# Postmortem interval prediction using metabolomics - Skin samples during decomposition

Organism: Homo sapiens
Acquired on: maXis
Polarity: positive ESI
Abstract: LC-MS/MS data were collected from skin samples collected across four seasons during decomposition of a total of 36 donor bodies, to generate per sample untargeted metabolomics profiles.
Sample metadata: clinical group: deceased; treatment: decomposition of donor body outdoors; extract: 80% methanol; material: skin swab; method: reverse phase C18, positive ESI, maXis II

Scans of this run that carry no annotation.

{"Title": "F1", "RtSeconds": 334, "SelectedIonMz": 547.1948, "mzs": [545.3301, 491.0735, 426.2063, 413.1973, 339.1343, 339.1105, 338.1048, 337.1058, 335.1826, 306.2123, 293.1992, 247.1706, 237.0716, 233.0772, 227.1956, 190.0573, 169.0205, 143.0681], "intensities": [4, 4, 4, 3, 4, 5, 35, 100, 3, 4, 4, 3, 3, 12, 4, 4, 4, 4]}

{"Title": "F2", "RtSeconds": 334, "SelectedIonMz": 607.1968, "mzs": [605.3862, 605.3285, 605.1472, 604.4346, 604.1266, 417.0932, 366.1476, 339.1245, 338.1015, 337.0992, 337.0341, 293.2033, 279.1228, 189.1068, 185.1521, 171.1354, 149.0370, 127.0794], "intensities": [7, 12, 5, 6, 5, 8, 6, 6, 25, 100, 10, 6, 6, 5, 6, 7, 7, 6]}

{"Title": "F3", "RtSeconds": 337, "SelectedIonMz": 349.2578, "mzs": [347.1149, 304.1315, 277.0726, 253.0459, 251.0530, 247.2039, 233.0413, 208.0526, 200.1700, 199.1659, 199.1183, 197.0939, 196.0753, 195.1417, 195.1005, 189.0410, 174.0675, 133.0791], "intensities": [5, 6, 10, 5, 6, 6, 7, 5, 5, 100, 5, 5, 7, 5, 11, 7, 8, 7]}

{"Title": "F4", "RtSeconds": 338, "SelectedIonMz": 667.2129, "mzs": [665.4105, 476.3969, 408.2636, 375.1977, 339.2051, 338.0987, 337.1035, 321.1244, 303.1011, 265.0211, 253.2047, 251.0737, 245.2048, 235.1209, 228.1877, 226.2099, 147.1164, 143.0914], "intensities": [24, 17, 16, 21, 19, 25, 100, 18, 15, 19, 19, 16, 21, 16, 16, 17, 17, 17]}

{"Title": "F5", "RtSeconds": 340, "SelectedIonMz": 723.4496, "mzs": [723.4487, 721.4879, 721.2725, 720.4219, 719.4781, 719.4402, 551.3101, 537.3267, 470.6742, 424.0069, 423.3134, 410.1981, 407.1352, 377.1726, 373.0618, 349.1831, 337.1105, 201.0628], "intensities": [100, 3, 3, 3, 3, 4, 7, 3, 2, 3, 3, 3, 4, 3, 3, 2, 4, 2]}

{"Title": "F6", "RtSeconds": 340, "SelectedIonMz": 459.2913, "mzs": [459.2922, 457.2515, 444.3173, 441.2402, 440.2846, 429.1688, 330.1997, 310.2822, 297.1453, 291.1943, 271.1071, 264.0517, 233.0481, 199.1636, 189.1224, 189.0505, 105.0387, 95.0893], "intensities": [100, 11, 12, 11, 17, 13, 12, 12, 11, 10, 10, 11, 15, 15, 13, 15, 11, 11]}

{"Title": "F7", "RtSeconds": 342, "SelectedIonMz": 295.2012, "mzs": [293.1970, 277.2001, 267.1377, 253.1337, 215.0287, 211.1082, 211.0327, 200.9955, 183.0876, 179.1066, 163.1473, 163.0960, 161.1319, 149.0588, 116.9944, 105.0680, 101.0841, 98.9844], "intensities": [13, 16, 8, 14, 9, 14, 7, 10, 20, 10, 8, 7, 8, 7, 11, 6, 7, 100]}

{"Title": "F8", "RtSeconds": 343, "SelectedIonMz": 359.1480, "mzs": [357.2646, 357.2219, 317.1852, 312.2195, 311.2094, 304.0718, 303.0968, 248.0389, 247.0318, 203.1306, 179.0787, 177.0928, 163.0733, 163.0560, 149.0584, 139.0665, 113.0603, 95.0848], "intensities": [41, 71, 18, 18, 26, 18, 41, 18, 35, 18, 18, 34, 100, 39, 77, 18, 22, 24]}

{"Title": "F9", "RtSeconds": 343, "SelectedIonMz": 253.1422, "mzs": [253.1397, 237.2331, 193.1519, 169.0869, 149.0672, 125.0975, 95.0798], "intensities": [100, 11, 5, 11, 10, 14, 18]}

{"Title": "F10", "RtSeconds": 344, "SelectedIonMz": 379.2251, "mzs": [379.2196, 329.1260, 323.1584, 305.1578, 267.1616, 263.1487, 249.0911, 249.0441, 227.2133, 220.0224, 194.0312, 193.0209, 192.9899, 175.9725, 175.0159, 163.0767, 155.1002, 149.0600], "intensities": [32, 6, 8, 10, 4, 4, 13, 6, 7, 5, 4, 11, 4, 4, 100, 4, 4, 4]}

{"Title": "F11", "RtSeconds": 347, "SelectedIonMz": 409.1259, "mzs": [409.1275, 407.1567, 406.9763, 393.2629, 375.2637, 339.1793, 338.2076, 321.0974, 295.2306, 277.1061, 274.1552, 261.1926, 251.2052, 235.2102, 221.1057, 171.1269, 164.1063, 93.0706], "intensities": [100, 13, 10, 21, 9, 16, 21, 12, 12, 13, 14, 12, 14, 16, 13, 16, 12, 16]}

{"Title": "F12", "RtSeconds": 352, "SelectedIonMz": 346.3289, "mzs": [346.3296, 344.1560, 328.3243, 328.2893, 310.3139, 309.0851, 302.0392, 292.2832, 291.0984, 282.3059, 235.0357, 215.0285, 207.1241, 183.0376, 165.0795, 164.0720, 163.0732, 125.1316], "intensities": [100, 13, 16, 18, 21, 9, 10, 13, 14, 8, 7, 9, 8, 8, 11, 10, 14, 7]}

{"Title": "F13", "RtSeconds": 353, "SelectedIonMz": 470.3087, "mzs": [470.3087, 468.1580, 453.3536, 337.2309, 307.2034, 304.1820, 295.1559, 261.1115, 245.0556, 239.1587, 233.0808, 216.0267, 187.0816, 166.1323, 160.9955, 149.0580, 121.0578, 110.0604], "intensities": [100, 7, 8, 9, 8, 7, 8, 12, 11, 10, 18, 8, 9, 9, 9, 8, 8, 7]}

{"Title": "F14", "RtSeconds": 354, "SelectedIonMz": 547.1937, "mzs": [545.3414, 445.2963, 338.1125, 338.0566, 337.1038, 337.0512, 305.2054, 246.1433, 233.0823, 227.1293, 226.2116, 187.0993, 149.0600, 145.1000, 127.1133, 125.0937, 115.0432, 93.0744], "intensities": [16, 5, 31, 6, 100, 12, 7, 5, 32, 10, 5, 5, 7, 5, 6, 5, 6, 6]}

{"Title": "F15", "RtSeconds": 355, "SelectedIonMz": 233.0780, "mzs": [233.0763, 215.0165, 180.0018, 179.1065, 105.0325, 102.0313], "intensities": [100, 1, 1, 1, 2, 2]}

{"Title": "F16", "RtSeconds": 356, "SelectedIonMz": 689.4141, "mzs": [689.4099, 687.3858, 667.4052, 555.2863, 538.3588, 519.3172, 451.1776, 389.0672, 377.2204, 375.2585, 349.1776, 345.1555, 337.1068, 267.1344, 239.1281, 228.2115, 179.0033, 149.1055], "intensities": [100, 11, 8, 9, 7, 9, 8, 10, 10, 9, 7, 9, 14, 8, 8, 9, 9, 7]}

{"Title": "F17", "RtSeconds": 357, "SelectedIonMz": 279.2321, "mzs": [261.2191, 214.9985, 213.1227, 179.1382, 175.0728, 164.0722, 163.1118, 153.0912, 141.0938, 137.1311, 124.1247, 123.1175, 123.0798, 111.1071, 109.0976, 95.0957, 95.0819, 95.0638], "intensities": [33, 27, 30, 49, 35, 40, 39, 37, 9, 45, 52, 32, 45, 56, 100, 67, 58, 56]}

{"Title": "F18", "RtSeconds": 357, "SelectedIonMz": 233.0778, "mzs": [218.0367, 215.0267, 214.9906, 209.0185, 198.0175, 197.0087, 180.0047, 163.0642, 160.9911, 107.9497, 107.0283, 106.0342, 106.0161, 105.0360, 105.0085], "intensities": [8, 65, 15, 16, 5, 44, 12, 8, 34, 3, 3, 14, 13, 100, 15]}

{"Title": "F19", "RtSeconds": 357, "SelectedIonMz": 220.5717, "mzs": [215.0181, 204.0943, 199.9699, 163.0729, 161.1333, 160.9919, 105.0346], "intensities": [22, 22, 15, 15, 14, 31, 100]}

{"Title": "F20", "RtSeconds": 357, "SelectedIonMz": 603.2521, "mzs": [601.3583, 559.3271, 531.3370, 507.2806, 493.3371, 366.1428, 365.1343, 263.1297, 262.1069, 261.1103, 258.2558, 217.1057, 177.1161, 177.0957, 164.0809, 163.0643, 121.0585, 113.0884], "intensities": [40, 4, 5, 4, 4, 17, 91, 5, 12, 100, 4, 6, 3, 4, 4, 4, 4, 4]}

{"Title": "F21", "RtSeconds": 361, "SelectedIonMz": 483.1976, "mzs": [483.1960, 481.3699, 273.1202, 253.9930, 233.0815, 233.0665, 232.1989, 227.2075, 199.1606, 175.1311, 174.1573, 173.1502, 163.0889, 159.1416, 117.0937, 115.1135, 115.0902, 101.1098], "intensities": [100, 12, 10, 10, 15, 19, 13, 11, 21, 16, 16, 51, 17, 12, 11, 31, 11, 10]}

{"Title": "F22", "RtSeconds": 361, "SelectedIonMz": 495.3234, "mzs": [436.2910, 435.2904, 435.2327, 318.2003, 317.1895, 317.1484, 291.1746, 273.1636, 261.1170, 255.1613, 255.1303, 217.1071, 173.1191, 163.1335, 163.1205, 157.0873, 155.0677, 145.1241], "intensities": [33, 69, 32, 41, 100, 19, 32, 44, 18, 80, 21, 42, 19, 30, 20, 19, 37, 33]}

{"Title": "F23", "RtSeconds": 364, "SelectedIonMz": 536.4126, "mzs": [536.4146, 521.1503, 504.1396, 503.1260, 487.2971, 400.0987, 364.1414, 362.1187, 327.2145, 326.2138, 320.2011, 309.1739, 256.2640, 255.2473, 254.2456, 249.0377, 163.0779, 105.0380], "intensities": [45, 3, 4, 6, 2, 3, 3, 4, 3, 8, 3, 3, 3, 20, 100, 3, 9, 5]}

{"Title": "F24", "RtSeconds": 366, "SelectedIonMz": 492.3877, "mzs": [492.3881, 355.2549, 297.2599, 284.1877, 283.1833, 282.1922, 282.1443, 256.2543, 255.2537, 254.2458, 252.2338, 228.1611, 227.1927, 209.1540, 194.1306, 163.0813, 163.0632, 150.0511], "intensities": [62, 3, 2, 3, 2, 6, 3, 3, 19, 100, 3, 3, 4, 3, 2, 3, 2, 3]}

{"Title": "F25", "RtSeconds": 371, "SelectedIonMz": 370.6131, "mzs": [368.3174, 368.1649, 368.1429, 343.0250, 311.0537, 309.1218, 253.0129, 241.2226, 235.9796, 234.9907, 231.9704, 190.9981, 164.0776, 163.0743, 119.0845, 106.0337, 105.0338, 97.0997], "intensities": [8, 7, 8, 8, 15, 8, 11, 8, 7, 11, 7, 10, 17, 100, 8, 11, 65, 7]}

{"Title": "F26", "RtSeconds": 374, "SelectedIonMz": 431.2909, "mzs": [327.1922, 309.1928, 283.1680, 265.1655, 228.2039, 227.2009, 221.1383, 183.1760, 177.1108, 175.0981, 133.0872, 89.0600], "intensities": [2, 2, 3, 3, 16, 100, 4, 4, 13, 4, 17, 5]}

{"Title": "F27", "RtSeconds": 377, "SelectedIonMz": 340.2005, "mzs": [321.2684, 277.0961, 275.1491, 251.0820, 248.1954, 240.1246, 233.0690, 228.2066, 227.1924, 207.0587, 207.0379, 196.0671, 164.0716, 163.0733, 152.0546, 133.0879, 105.0321, 98.9670], "intensities": [25, 32, 16, 30, 17, 16, 44, 38, 61, 40, 19, 17, 18, 100, 25, 21, 24, 19]}

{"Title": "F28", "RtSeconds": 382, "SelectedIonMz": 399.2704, "mzs": [399.2676, 296.2834, 285.0636, 271.0352, 255.1253, 233.0045, 225.0733, 223.0973, 219.0515, 211.1364, 197.0022, 187.0330, 169.0122, 163.0739, 163.0470, 135.0795, 111.0481, 97.0660], "intensities": [100, 6, 5, 7, 5, 6, 8, 6, 5, 5, 6, 5, 6, 18, 9, 6, 6, 10]}

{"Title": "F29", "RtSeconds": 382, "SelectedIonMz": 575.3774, "mzs": [575.3729, 573.8473, 573.3710, 572.4401, 572.3605, 430.2498, 366.1374, 365.1344, 338.1077, 337.1003, 291.2326, 291.2008, 261.1091, 192.1097, 177.1091, 165.0878, 133.0877, 89.0639], "intensities": [100, 2, 6, 2, 3, 2, 3, 13, 4, 10, 4, 2, 3, 2, 4, 3, 3, 4]}

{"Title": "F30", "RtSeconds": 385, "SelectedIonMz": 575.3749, "mzs": [575.3751, 573.4183, 573.3857, 573.3229, 447.2451, 403.1574, 366.1412, 365.1363, 337.1091, 291.2410, 261.1148, 221.1328, 177.1104, 170.1550, 165.0908, 133.0841, 121.0605, 89.0574], "intensities": [100, 5, 5, 6, 4, 3, 5, 19, 14, 7, 7, 5, 7, 4, 3, 10, 3, 6]}

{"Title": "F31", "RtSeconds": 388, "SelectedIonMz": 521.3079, "mzs": [521.3015, 365.1107, 363.1954, 331.1731, 311.0501, 291.2404, 227.1126, 226.2008, 221.1400, 193.0872, 178.1320, 177.1135, 165.0485, 163.0583, 133.0583, 132.0741, 121.1008, 105.0711], "intensities": [100, 6, 5, 5, 5, 4, 5, 5, 5, 6, 6, 7, 5, 4, 8, 5, 5, 4]}

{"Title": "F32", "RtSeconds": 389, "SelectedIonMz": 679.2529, "mzs": [677.4211, 617.3894, 367.1458, 366.1386, 365.1337, 338.1134, 337.1020, 337.0434, 133.0841], "intensities": [5, 2, 4, 24, 100, 8, 56, 3, 2]}

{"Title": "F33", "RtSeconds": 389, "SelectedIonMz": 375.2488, "mzs": [375.2478, 356.3518, 347.7654, 339.3462, 338.3342, 332.9843, 285.0699, 284.2549, 277.1825, 263.2383, 241.1159, 227.2025, 183.2139, 163.0737, 149.0600, 139.0786, 99.1265, 89.0619], "intensities": [100, 4, 5, 4, 3, 4, 4, 6, 4, 4, 4, 4, 4, 4, 5, 4, 4, 5]}

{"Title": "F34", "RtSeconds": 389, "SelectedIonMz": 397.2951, "mzs": [395.3367, 337.2656, 337.0995, 323.0544, 279.0623, 272.1653, 271.1592, 271.1267, 259.1171, 237.2024, 235.2011, 183.0993, 165.0750, 163.0787, 161.0656, 139.0869, 133.0887, 85.1030], "intensities": [15, 21, 29, 18, 22, 24, 100, 62, 19, 21, 16, 18, 40, 17, 17, 20, 34, 31]}

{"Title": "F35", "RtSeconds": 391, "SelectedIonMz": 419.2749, "mzs": [419.2751, 401.2148, 345.1440, 285.0563, 279.1533, 271.0813, 258.0054, 243.0682, 227.1921, 227.1311, 225.0549, 210.0918, 197.0059, 171.1365, 169.0192, 165.0825, 164.0809, 163.0752], "intensities": [82, 7, 9, 6, 5, 7, 5, 5, 6, 5, 6, 7, 5, 6, 8, 7, 15, 100]}

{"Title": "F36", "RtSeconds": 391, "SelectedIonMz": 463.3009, "mzs": [463.2979, 461.3115, 461.2147, 461.1673, 446.3448, 427.2940, 423.1931, 401.2126, 285.0695, 264.0917, 255.2412, 227.2020, 216.0267, 199.1302, 163.0738, 111.0388, 105.0353, 97.0664], "intensities": [100, 8, 12, 8, 6, 8, 12, 5, 8, 8, 8, 25, 6, 6, 7, 6, 9, 8]}

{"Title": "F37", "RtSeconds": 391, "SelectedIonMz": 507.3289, "mzs": [507.3324, 504.3418, 475.0995, 342.1324, 315.1148, 311.0236, 287.1548, 245.1378, 227.1958, 227.1641, 200.0070, 193.1136, 191.1035, 179.1066, 141.1097, 135.0789, 133.0762, 105.0253], "intensities": [100, 7, 8, 7, 9, 7, 8, 9, 24, 13, 7, 8, 10, 8, 14, 7, 12, 9]}

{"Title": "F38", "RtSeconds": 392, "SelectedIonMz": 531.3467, "mzs": [531.3484, 529.3571, 514.2720, 509.9159, 475.3479, 470.2700, 433.1849, 403.2427, 293.1714, 291.2386, 261.1299, 246.0764, 209.0165, 186.9983, 181.1029, 177.0920, 175.1056, 102.0627], "intensities": [100, 6, 5, 5, 6, 5, 6, 5, 5, 5, 8, 5, 7, 6, 5, 6, 5, 6]}

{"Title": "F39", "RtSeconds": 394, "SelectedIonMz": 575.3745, "mzs": [575.3761, 411.3304, 366.1416, 366.1154, 365.1368, 365.0871, 341.1014, 338.1080, 337.1037, 291.2269, 261.1098, 247.1139, 233.0788, 221.1151, 193.0823, 163.0733, 149.0563, 105.0365], "intensities": [88, 6, 16, 5, 48, 7, 8, 6, 40, 6, 16, 6, 7, 13, 25, 100, 29, 11]}

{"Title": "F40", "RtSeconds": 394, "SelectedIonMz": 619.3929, "mzs": [619.4009, 617.4183, 617.1146, 521.7985, 491.1496, 463.2283, 419.2261, 415.9570, 378.1584, 366.1459, 365.1344, 337.1095, 291.2435, 253.0803, 237.1256, 227.1943, 205.1083, 98.9895], "intensities": [100, 6, 4, 5, 4, 4, 5, 4, 4, 4, 4, 10, 6, 5, 6, 4, 4, 4]}

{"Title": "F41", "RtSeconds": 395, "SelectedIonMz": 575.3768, "mzs": [575.3781, 573.3498, 573.2075, 573.1613, 375.1884, 366.1411, 365.1320, 338.1085, 337.1039, 267.1476, 261.1085, 233.0711, 229.2052, 221.1160, 207.0423, 163.0750, 149.0601, 149.0079], "intensities": [100, 5, 9, 9, 4, 21, 67, 5, 34, 4, 19, 5, 6, 4, 4, 30, 6, 4]}

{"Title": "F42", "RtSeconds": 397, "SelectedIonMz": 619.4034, "mzs": [619.4049, 617.3464, 617.2484, 616.3658, 560.2632, 478.0019, 381.2262, 365.1390, 337.1060, 277.1063, 267.9479, 227.9475, 227.1186, 211.1136, 209.1556, 195.1322, 177.1310, 163.0746], "intensities": [100, 3, 3, 4, 3, 3, 5, 3, 7, 3, 3, 3, 3, 3, 3, 3, 4, 5]}

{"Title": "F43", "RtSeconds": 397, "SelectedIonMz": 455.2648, "mzs": [399.2628, 381.1744, 343.2360, 327.1424, 325.1315, 279.0306, 270.0672, 269.0515, 268.9875, 251.0554, 227.2093, 223.0531, 221.0590, 205.0460, 177.0502, 97.0657, 95.0817, 85.0891], "intensities": [19, 21, 22, 23, 38, 23, 52, 100, 18, 74, 18, 83, 20, 33, 43, 23, 23, 27]}

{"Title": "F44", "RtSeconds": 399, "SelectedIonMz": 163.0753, "mzs": [163.0722, 106.0422, 105.0318, 105.0080], "intensities": [100, 6, 67, 6]}

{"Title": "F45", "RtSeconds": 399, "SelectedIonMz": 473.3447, "mzs": [473.3401, 450.9185, 412.2554, 324.2332, 262.1304, 261.1197, 233.1802, 233.0798, 227.1985, 203.1904, 191.1846, 189.1326, 175.1571, 175.1344, 117.0951, 107.0767, 97.0634, 87.0430], "intensities": [100, 5, 5, 5, 5, 6, 8, 5, 5, 6, 5, 5, 5, 7, 15, 5, 5, 5]}

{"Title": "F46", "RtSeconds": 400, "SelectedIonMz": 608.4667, "mzs": [608.4720, 414.3279, 370.2477, 284.2849, 283.2801, 282.2793], "intensities": [33, 3, 5, 2, 20, 100]}

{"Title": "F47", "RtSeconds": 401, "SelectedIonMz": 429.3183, "mzs": [427.3203, 427.1379, 391.1931, 349.2812, 347.3144, 319.0797, 282.2679, 273.0925, 271.1702, 242.0610, 227.1989, 227.0165, 225.1553, 221.0594, 203.1831, 195.0674, 172.0335, 151.0981], "intensities": [62, 38, 42, 42, 100, 56, 68, 55, 64, 60, 80, 88, 55, 42, 43, 52, 70, 71]}

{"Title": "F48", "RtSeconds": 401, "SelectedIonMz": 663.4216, "mzs": [663.4236, 661.4205, 661.1597, 660.3856, 463.2512, 365.1317, 341.2657, 337.2450, 337.1096, 321.2144, 312.1800, 307.2215, 255.2380, 211.1247, 187.1713, 163.0498, 113.0765, 98.9803], "intensities": [100, 11, 6, 9, 12, 14, 6, 6, 7, 6, 6, 6, 6, 6, 6, 7, 7, 10]}

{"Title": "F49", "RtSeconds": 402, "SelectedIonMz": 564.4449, "mzs": [564.4448, 326.2169, 283.2809, 282.2780, 282.2058], "intensities": [49, 3, 20, 100, 3]}

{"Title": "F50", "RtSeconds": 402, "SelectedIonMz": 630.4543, "mzs": [628.4273, 627.4545, 496.3496, 417.0131, 406.3167, 384.2857, 381.2510, 365.1423, 341.0990, 340.7116, 293.2076, 261.1080, 255.2312, 247.1890, 227.1134, 210.1178, 177.1102, 173.1248], "intensities": [49, 36, 42, 36, 42, 35, 60, 42, 34, 35, 37, 34, 100, 38, 42, 36, 49, 42]}

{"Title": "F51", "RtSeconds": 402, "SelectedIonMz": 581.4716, "mzs": [579.3555, 579.2896, 566.4586, 565.4384, 564.4329, 564.3438, 459.1836, 371.2698, 361.1286, 326.2743, 284.2754, 283.2829, 282.2768, 271.1119, 267.1611, 239.0588, 161.1347, 105.0414], "intensities": [8, 7, 5, 13, 36, 5, 6, 4, 4, 5, 5, 32, 100, 3, 6, 4, 4, 4]}

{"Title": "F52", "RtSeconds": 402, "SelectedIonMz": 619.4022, "mzs": [619.4088, 617.3899, 617.3021, 617.2701, 616.4514, 379.1204, 330.2246, 323.2257, 256.2327, 255.2344, 228.1947, 217.0251, 207.1720, 148.9939, 133.0851, 133.0567, 126.0347, 98.9770], "intensities": [100, 18, 6, 4, 4, 6, 4, 7, 5, 9, 6, 5, 4, 4, 6, 5, 4, 5]}

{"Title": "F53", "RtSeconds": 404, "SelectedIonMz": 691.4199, "mzs": [691.4201, 689.4622, 688.4103, 639.4515, 491.1750, 407.0377, 405.1791, 397.1519, 391.2507, 389.2738, 389.2165, 387.1703, 349.1313, 325.2031, 229.2164, 177.1130, 132.0794, 98.9863], "intensities": [100, 3, 3, 3, 4, 5, 9, 3, 4, 3, 5, 17, 4, 5, 4, 3, 3, 4]}

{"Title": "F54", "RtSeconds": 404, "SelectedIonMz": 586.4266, "mzs": [586.4262, 583.2894, 495.1533, 387.3267, 377.2177, 327.0361, 287.1185, 283.2433, 255.2273, 255.1805, 247.0527, 243.1795, 228.1124, 189.1138, 145.0821, 134.0907, 95.0856, 89.0580], "intensities": [100, 12, 11, 13, 12, 12, 23, 11, 49, 11, 12, 13, 16, 16, 12, 13, 12, 15]}

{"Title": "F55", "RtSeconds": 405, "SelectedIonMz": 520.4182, "mzs": [520.4235, 368.2986, 341.1852, 325.2893, 325.2348, 307.2493, 283.2939, 283.2722, 282.2763, 282.1877, 255.2329, 227.1924, 225.0637, 205.0180, 165.0874, 155.0754, 152.0514, 107.0691], "intensities": [28, 5, 5, 7, 5, 5, 7, 10, 100, 9, 16, 7, 6, 5, 8, 7, 7, 6]}

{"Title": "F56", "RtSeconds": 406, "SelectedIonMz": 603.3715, "mzs": [603.3717, 600.3824, 525.3384, 516.2335, 403.2726, 362.9912, 362.2172, 339.2355, 325.2769, 311.1950, 273.0155, 253.0355, 246.9920, 227.0711, 183.1564, 133.0875, 123.1230, 99.0468], "intensities": [100, 2, 1, 2, 2, 2, 1, 2, 3, 2, 2, 2, 1, 2, 1, 2, 1, 2]}

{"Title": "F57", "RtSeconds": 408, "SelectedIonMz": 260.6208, "mzs": [259.1172, 188.9110], "intensities": [92, 100]}

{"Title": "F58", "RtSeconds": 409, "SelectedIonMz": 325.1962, "mzs": [325.1972, 323.1394, 316.2523, 307.2473, 291.2519, 286.2468, 280.1971, 269.1221, 245.1349, 221.0615, 195.1169, 186.2192, 186.2057, 184.2071, 183.0929, 123.1177, 107.0811, 98.9851], "intensities": [100, 1, 1, 1, 1, 1, 1, 1, 1, 1, 1, 1, 1, 2, 1, 1, 1, 6]}

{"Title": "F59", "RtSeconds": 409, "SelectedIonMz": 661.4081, "mzs": [661.4087, 659.4804, 659.4256, 659.2238, 658.4539, 658.3256, 617.3773, 564.2377, 451.2205, 407.3031, 365.1399, 337.0891, 277.2172, 264.1250, 254.2434, 227.1966, 184.0521, 133.0938], "intensities": [100, 3, 4, 3, 5, 4, 3, 3, 3, 3, 5, 5, 3, 3, 3, 7, 4, 2]}

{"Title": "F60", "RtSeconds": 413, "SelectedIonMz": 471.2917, "mzs": [471.2955, 391.3561, 325.1975, 295.0986, 282.1176, 271.0957, 265.0714, 256.1374, 227.2114, 221.0526, 199.1882, 195.0546, 183.1757, 153.0917, 149.1294, 145.0551, 121.0582, 109.1029], "intensities": [100, 10, 8, 8, 10, 8, 7, 8, 16, 8, 8, 8, 7, 8, 9, 10, 10, 12]}

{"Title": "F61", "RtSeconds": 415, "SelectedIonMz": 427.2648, "mzs": [427.2692, 356.2186, 356.1569, 355.2112, 297.1266, 281.1366, 251.1068, 235.1349, 225.0773, 225.0534, 208.0730, 207.0642, 199.1333, 197.0847, 195.0598, 179.0710, 161.0658, 161.0355], "intensities": [100, 9, 8, 33, 10, 81, 11, 9, 28, 19, 9, 67, 9, 13, 9, 82, 8, 8]}

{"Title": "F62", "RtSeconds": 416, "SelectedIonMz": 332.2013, "mzs": [321.0938, 311.0478, 277.0940, 256.2302, 255.2303, 252.0471, 251.0857, 249.0654, 227.1009, 221.0695, 219.0478, 218.1033, 207.0520, 183.0828, 174.0867, 150.0659, 149.0642, 121.0488], "intensities": [23, 19, 27, 14, 100, 16, 13, 14, 17, 17, 13, 25, 24, 28, 16, 14, 18, 21]}

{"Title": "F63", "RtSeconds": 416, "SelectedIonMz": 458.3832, "mzs": [458.3764, 389.1516, 327.1202, 310.2686, 309.2983, 308.2894, 269.0623, 259.2371, 239.2306, 228.0245, 221.1293, 199.1727, 180.0678, 179.1824, 174.1343, 149.0581, 141.0085, 95.0897], "intensities": [44, 3, 3, 3, 24, 100, 3, 4, 3, 3, 3, 4, 4, 3, 3, 3, 4, 3]}

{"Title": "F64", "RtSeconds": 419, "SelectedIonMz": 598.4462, "mzs": [598.4479, 581.4323, 581.3865, 539.3180, 538.3826, 537.3985, 446.3512, 341.1114, 309.1698, 305.0479, 277.1406, 257.1954, 256.2257, 255.2297, 228.1271, 227.2004, 219.0550, 177.1074], "intensities": [18, 7, 6, 4, 7, 13, 3, 3, 4, 3, 3, 3, 9, 100, 4, 14, 3, 8]}

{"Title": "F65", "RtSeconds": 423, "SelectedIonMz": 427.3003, "mzs": [425.2875, 354.2075, 353.1902, 353.1575, 325.1916, 297.1410, 269.1384, 260.0312, 251.1372, 242.0918, 241.0723, 213.0769, 195.0623, 195.0412, 171.0638, 167.0719, 149.1289, 121.0681], "intensities": [34, 53, 65, 31, 46, 32, 62, 40, 46, 34, 61, 74, 100, 45, 40, 55, 30, 32]}

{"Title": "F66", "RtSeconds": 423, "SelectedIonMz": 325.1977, "mzs": [325.1979, 323.2370, 305.2543, 285.2677, 279.1905, 265.1587, 249.2232, 183.1056, 182.1503, 137.1350, 98.9824], "intensities": [100, 2, 2, 1, 1, 2, 3, 2, 2, 3, 10]}

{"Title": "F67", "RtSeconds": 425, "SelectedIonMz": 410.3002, "mzs": [408.3498, 373.2442, 352.2623, 351.2702, 351.1854, 317.9945, 270.9352, 256.2516, 239.1332, 219.0917, 211.1079, 127.0679, 116.9919, 98.9842], "intensities": [3, 3, 8, 23, 2, 2, 4, 2, 8, 3, 19, 2, 7, 100]}

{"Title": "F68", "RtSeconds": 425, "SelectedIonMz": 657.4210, "mzs": [657.4162, 655.4822, 519.2684, 503.2794, 458.2458, 453.1731, 432.2074, 351.2534, 305.1853, 301.1003, 284.2735, 274.1046, 259.1462, 227.1931, 215.1350, 205.1043, 199.1363, 145.0850], "intensities": [100, 3, 6, 7, 3, 2, 2, 2, 3, 2, 2, 2, 2, 5, 2, 2, 4, 2]}

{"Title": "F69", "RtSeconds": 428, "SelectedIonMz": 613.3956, "mzs": [613.3916, 611.4641, 553.3748, 364.1847, 310.2197, 277.1990, 265.1498, 262.1184, 261.1130, 261.0112, 227.2025, 199.0980, 187.1101, 179.0524, 171.1400, 133.0822, 127.1005, 117.0808], "intensities": [62, 9, 8, 15, 10, 8, 12, 20, 100, 11, 41, 15, 10, 8, 20, 10, 12, 13]}

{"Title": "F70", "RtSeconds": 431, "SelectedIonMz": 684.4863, "mzs": [684.4855, 668.4724, 445.2253, 367.1537, 354.2692, 353.2656, 352.2685, 351.2582, 337.1018, 239.1384, 227.2010, 211.1073, 172.1413, 171.1371, 171.0850, 98.9840, 98.9608], "intensities": [53, 2, 3, 3, 14, 57, 6, 16, 14, 6, 3, 5, 15, 100, 7, 22, 4]}

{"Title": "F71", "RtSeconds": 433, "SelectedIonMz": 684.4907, "mzs": [684.4886, 625.4670, 623.4327, 445.2284, 367.0505, 366.1522, 351.2636, 338.1138, 337.1063, 333.2038, 270.2519, 269.2499, 255.2322, 211.1084, 211.0762, 199.1704, 171.1385, 98.9818], "intensities": [47, 13, 10, 16, 12, 16, 19, 23, 100, 20, 17, 30, 16, 16, 10, 17, 62, 12]}

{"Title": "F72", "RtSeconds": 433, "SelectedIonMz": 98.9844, "mzs": [98.9850], "intensities": [100]}

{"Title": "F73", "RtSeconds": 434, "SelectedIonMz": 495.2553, "mzs": [495.2535, 493.3658, 492.5985, 456.3137, 440.1974, 439.1933, 384.1269, 383.1272, 365.1213, 345.1509, 327.0367, 313.2592, 255.2246, 178.1133, 166.0592, 144.9406, 99.0845, 98.9816], "intensities": [100, 2, 1, 2, 7, 29, 4, 15, 2, 2, 2, 2, 3, 2, 2, 2, 2, 2]}

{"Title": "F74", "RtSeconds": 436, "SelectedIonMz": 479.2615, "mzs": [479.2663, 477.3402, 462.3490, 444.2344, 426.2304, 424.1945, 423.1997, 423.1656, 396.2397, 367.1390, 367.0718, 349.0416, 293.0712, 279.2412, 177.0867, 167.1111, 137.0985, 113.0623], "intensities": [100, 12, 12, 12, 11, 34, 33, 15, 18, 18, 14, 13, 11, 14, 16, 15, 16, 18]}
